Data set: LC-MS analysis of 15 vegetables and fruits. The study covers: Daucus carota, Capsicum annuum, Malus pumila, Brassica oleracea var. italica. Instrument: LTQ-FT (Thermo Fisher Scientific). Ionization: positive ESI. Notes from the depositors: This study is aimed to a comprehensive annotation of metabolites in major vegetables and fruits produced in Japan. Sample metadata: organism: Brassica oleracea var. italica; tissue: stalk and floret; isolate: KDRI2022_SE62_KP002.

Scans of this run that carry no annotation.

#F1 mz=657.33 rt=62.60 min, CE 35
m/z:
511.26 275.21 493.30 495.32 204.04 639.34 291.27 640.43 219.16 220.10
rel. int.:
999 722 624 618 342 341 315 257 210 176

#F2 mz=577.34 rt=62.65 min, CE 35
m/z:
559.20 541.19 523.31 385.26 497.42 319.17 293.09 549.63 316.99 495.81
rel. int.:
999 234 96 32 31 27 24 23 22 21

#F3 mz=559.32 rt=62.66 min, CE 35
m/z:
541.25 523.35 505.45 487.36
rel. int.:
999 489 89 27

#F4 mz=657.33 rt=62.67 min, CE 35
m/z:
511.34 275.19 493.37 495.38 291.23 204.04 220.14 640.40 639.44 219.09
rel. int.:
999 784 618 581 491 376 361 230 229 182

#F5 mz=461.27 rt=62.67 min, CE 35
m/z:
443.19 335.18 452.31 417.42 415.21 411.99 255.18 430.63 379.90 155.50
rel. int.:
999 255 244 158 140 133 130 113 111 106

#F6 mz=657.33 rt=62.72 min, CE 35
m/z:
511.35 275.18 495.28 493.40 291.20 639.43 640.47 204.02 220.02 437.38
rel. int.:
999 632 619 528 389 257 241 208 155 125

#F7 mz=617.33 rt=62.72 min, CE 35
m/z:
599.37 573.33 575.37 529.38 574.41 491.38 489.32 576.37 557.31 600.38
rel. int.:
999 419 411 120 115 108 97 90 82 77

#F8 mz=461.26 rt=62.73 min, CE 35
m/z:
443.32 452.25 421.53 363.27 380.61 299.34 346.92 373.13 357.56 331.35
rel. int.:
999 211 183 178 169 139 92 92 89 86

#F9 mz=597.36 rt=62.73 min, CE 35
m/z:
579.52 551.47 553.36 499.45 569.59 561.37 533.32 515.91 588.30 429.00
rel. int.:
999 215 195 185 171 155 124 116 114 99

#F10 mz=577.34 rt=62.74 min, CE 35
m/z:
561.37 543.32 525.28 507.36 517.44 489.42 560.68 481.31 499.26 463.33
rel. int.:
999 702 388 231 138 132 131 93 65 41

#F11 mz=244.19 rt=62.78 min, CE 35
m/z:
226.07
rel. int.:
999

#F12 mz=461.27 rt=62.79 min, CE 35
m/z:
443.32 442.60 439.13 335.21 233.18 279.00 184.17 415.77 390.56 271.18
rel. int.:
999 329 310 285 204 193 184 184 174 159
